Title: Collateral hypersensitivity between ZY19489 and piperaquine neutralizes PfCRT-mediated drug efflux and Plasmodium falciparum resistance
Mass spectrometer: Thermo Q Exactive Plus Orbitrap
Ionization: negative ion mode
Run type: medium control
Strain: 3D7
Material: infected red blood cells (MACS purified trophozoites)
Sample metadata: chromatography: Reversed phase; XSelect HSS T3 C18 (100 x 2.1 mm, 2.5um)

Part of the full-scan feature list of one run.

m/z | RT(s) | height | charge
132.947 | 374 | 2.8e6 | -
96.970 | 374 | 6.7e6 | -
87.045 | 374 | 1.9e6 | -
87.045 | 376 | 2.0e6 | -
96.970 | 378 | 8.0e6 | -
96.970 | 379 | 9.2e6 | -
134.895 | 379 | 7.8e5 | -
96.970 | 379 | 9.5e6 | -
134.944 | 379 | 1.1e6 | -
96.970 | 381 | 1.1e7 | -
132.947 | 381 | 3.0e6 | -
132.947 | 383 | 3.3e6 | -
87.045 | 383 | 2.0e6 | -
96.970 | 384 | 1.1e7 | -
87.045 | 385 | 2.0e6 | -
96.970 | 385 | 1.2e7 | -
96.970 | 387 | 1.3e7 | -
164.072 | 388 | 4.6e6 | -
132.947 | 388 | 3.0e6 | -
96.970 | 389 | 1.6e7 | -
96.970 | 390 | 1.6e7 | -
164.072 | 391 | 8.1e6 | 1
165.075 | 391 | 8.2e5 | 1
164.072 | 393 | 7.6e6 | -
132.947 | 394 | 3.2e6 | -
96.970 | 395 | 2.0e7 | -
96.970 | 397 | 2.7e7 | -
96.970 | 399 | 2.7e7 | -
96.970 | 400 | 3.6e7 | -
87.045 | 401 | 2.0e6 | -
96.970 | 403 | 3.1e7 | -
96.970 | 405 | 4.8e7 | -
96.970 | 406 | 4.5e7 | -
96.970 | 407 | 5.4e7 | -
96.970 | 408 | 4.9e7 | -
132.946 | 409 | 4.1e6 | -
130.088 | 409 | 2.2e6 | -
132.946 | 412 | 3.8e6 | -
87.045 | 412 | 2.0e6 | -
96.970 | 412 | 5.8e7 | -
132.946 | 413 | 4.4e6 | -
96.970 | 413 | 6.1e7 | -
130.088 | 414 | 2.1e6 | 1
196.951 | 416 | 7.7e5 | -
87.045 | 416 | 1.7e6 | -
96.970 | 417 | 6.0e7 | -
96.970 | 419 | 6.5e7 | -
96.970 | 420 | 7.5e7 | -
134.944 | 420 | 2.0e6 | -
96.970 | 421 | 6.7e7 | -
96.970 | 423 | 7.0e7 | 1
196.951 | 424 | 1.1e6 | -
292.924 | 425 | 3.4e7 | 1
390.901 | 425 | 1.1e7 | 1
96.970 | 426 | 8.0e7 | 1
194.947 | 426 | 6.5e7 | -
176.936 | 426 | 1.4e7 | 1
132.947 | 426 | 6.0e6 | -
488.878 | 426 | 3.9e6 | -
130.088 | 426 | 3.0e6 | 1
586.855 | 426 | 1.9e6 | -
684.833 | 426 | 7.0e5 | -
96.970 | 430 | 6.7e7 | -
134.944 | 430 | 2.1e6 | -
87.045 | 430 | 1.5e6 | -
96.970 | 431 | 7.6e7 | -
96.970 | 433 | 5.5e7 | -
132.947 | 434 | 4.4e6 | -
134.944 | 434 | 2.2e6 | -
96.970 | 435 | 5.8e7 | -
196.951 | 435 | 7.7e5 | -
96.970 | 437 | 4.6e7 | -
96.970 | 438 | 5.0e7 | -
132.946 | 440 | 6.7e6 | -
96.970 | 440 | 3.8e7 | -
96.970 | 441 | 3.2e7 | -
132.947 | 443 | 7.5e6 | -
195.811 | 443 | 1.1e6 | -
134.944 | 443 | 2.7e6 | -
197.808 | 447 | 3.1e6 | 1
195.811 | 447 | 2.6e6 | 1
134.895 | 447 | 1.7e6 | -
96.970 | 448 | 1.4e7 | -
214.114 | 448 | 7.1e5 | 1
132.947 | 449 | 6.2e6 | -
130.088 | 449 | 2.9e6 | -
87.045 | 450 | 1.3e6 | -
200.098 | 457 | 2.3e6 | 1
130.088 | 461 | 2.3e6 | -
130.088 | 463 | 2.3e6 | -
128.036 | 464 | 1.1e6 | -
96.970 | 466 | 1.1e6 | -
130.088 | 468 | 2.2e6 | -
128.036 | 468 | 1.4e6 | -
128.036 | 469 | 1.9e6 | -
128.036 | 472 | 5.1e6 | -
256.161 | 472 | 3.8e6 | 1
164.012 | 473 | 1.5e6 | -
117.020 | 475 | 1.2e6 | 1
128.035 | 475 | 1.6e8 | 1
164.012 | 475 | 1.8e7 | 1
128.035 | 477 | 3.3e8 | 1
199.970 | 477 | 9.6e6 | 1
117.020 | 477 | 1.2e6 | -
144.030 | 477 | 1.1e6 | 1
116.036 | 477 | 7.3e5 | 1
128.035 | 479 | 3.9e8 | 1
164.012 | 479 | 3.4e7 | -
129.039 | 479 | 2.4e7 | 1
166.009 | 479 | 1.1e7 | 1
257.078 | 479 | 5.1e6 | 1
144.030 | 479 | 2.1e6 | 1
117.020 | 479 | 1.1e6 | -
87.045 | 479 | 9.9e5 | -
114.056 | 479 | 7.8e5 | -
89.024 | 479 | 7.5e5 | 1
116.072 | 479 | 1.4e6 | -
128.035 | 481 | 3.2e8 | -
130.087 | 481 | 3.5e6 | -
116.072 | 482 | 1.6e6 | 1
87.045 | 483 | 1.4e6 | -
89.024 | 483 | 6.7e5 | -
197.808 | 484 | 7.2e5 | -
130.087 | 485 | 4.2e6 | -
114.056 | 485 | 1.3e6 | 1
183.975 | 485 | 1.0e6 | 1
130.087 | 488 | 3.9e6 | 1
116.072 | 488 | 1.5e6 | -
89.024 | 488 | 8.1e5 | -
164.072 | 489 | 1.0e6 | 1
226.145 | 489 | 1.0e6 | 1
130.088 | 490 | 4.0e6 | 1
141.017 | 490 | 1.4e6 | -
139.015 | 490 | 1.2e6 | 1
96.970 | 490 | 9.9e5 | -
128.036 | 493 | 9.8e6 | -
89.024 | 497 | 7.6e5 | -
130.088 | 499 | 2.9e6 | -
141.017 | 502 | 1.9e6 | -
141.017 | 504 | 2.1e6 | -
128.036 | 505 | 3.1e6 | -
130.088 | 507 | 2.7e6 | -
89.024 | 507 | 8.5e5 | -
159.103 | 508 | 1.4e6 | -
130.088 | 511 | 2.5e6 | -
159.103 | 511 | 1.5e6 | -
130.088 | 512 | 2.4e6 | -
203.083 | 513 | 7.6e5 | 1
128.036 | 514 | 2.1e6 | -
141.017 | 514 | 2.5e6 | -
89.024 | 514 | 8.1e5 | -
128.036 | 517 | 1.7e6 | -
130.088 | 519 | 2.2e6 | -
89.024 | 520 | 8.2e5 | -
87.045 | 523 | 2.4e6 | -
89.024 | 523 | 8.8e5 | -
87.045 | 528 | 2.4e6 | -
130.088 | 529 | 2.1e6 | -
89.024 | 530 | 8.3e5 | -
87.045 | 532 | 2.6e6 | -
141.017 | 534 | 2.8e6 | 1
89.024 | 540 | 7.1e5 | -
130.088 | 543 | 1.5e6 | -
89.024 | 543 | 7.2e5 | -
130.088 | 546 | 1.4e6 | -
124.984 | 549 | 1.3e6 | -
146.966 | 550 | 1.8e6 | -
87.045 | 551 | 2.3e6 | -
146.966 | 551 | 1.8e6 | -
130.088 | 554 | 1.3e6 | -
128.036 | 554 | 7.2e5 | -
124.984 | 554 | 1.9e6 | -
146.966 | 554 | 1.8e6 | -
87.045 | 555 | 2.4e6 | -
128.036 | 556 | 7.9e5 | -
141.017 | 558 | 1.3e6 | -
146.966 | 559 | 1.6e6 | -
87.045 | 563 | 2.4e6 | -
130.088 | 568 | 1.3e6 | -
218.140 | 568 | 6.7e5 | -
130.088 | 569 | 1.2e6 | -
141.017 | 570 | 2.3e6 | -
159.103 | 584 | 7.1e5 | -
159.103 | 596 | 8.1e5 | -
141.017 | 599 | 1.2e6 | -
159.103 | 600 | 8.3e5 | -
159.103 | 613 | 8.8e5 | -
159.103 | 623 | 8.8e5 | -
159.103 | 637 | 9.3e5 | -
141.017 | 637 | 1.3e6 | -
159.103 | 642 | 9.5e5 | -
141.017 | 649 | 1.4e6 | -
159.103 | 650 | 9.9e5 | -
141.017 | 653 | 1.3e6 | -
159.103 | 653 | 9.7e5 | -
141.017 | 659 | 1.5e6 | -
159.103 | 661 | 1.1e6 | -
214.182 | 662 | 7.8e5 | -
159.103 | 666 | 1.0e6 | -
214.182 | 666 | 7.8e5 | -
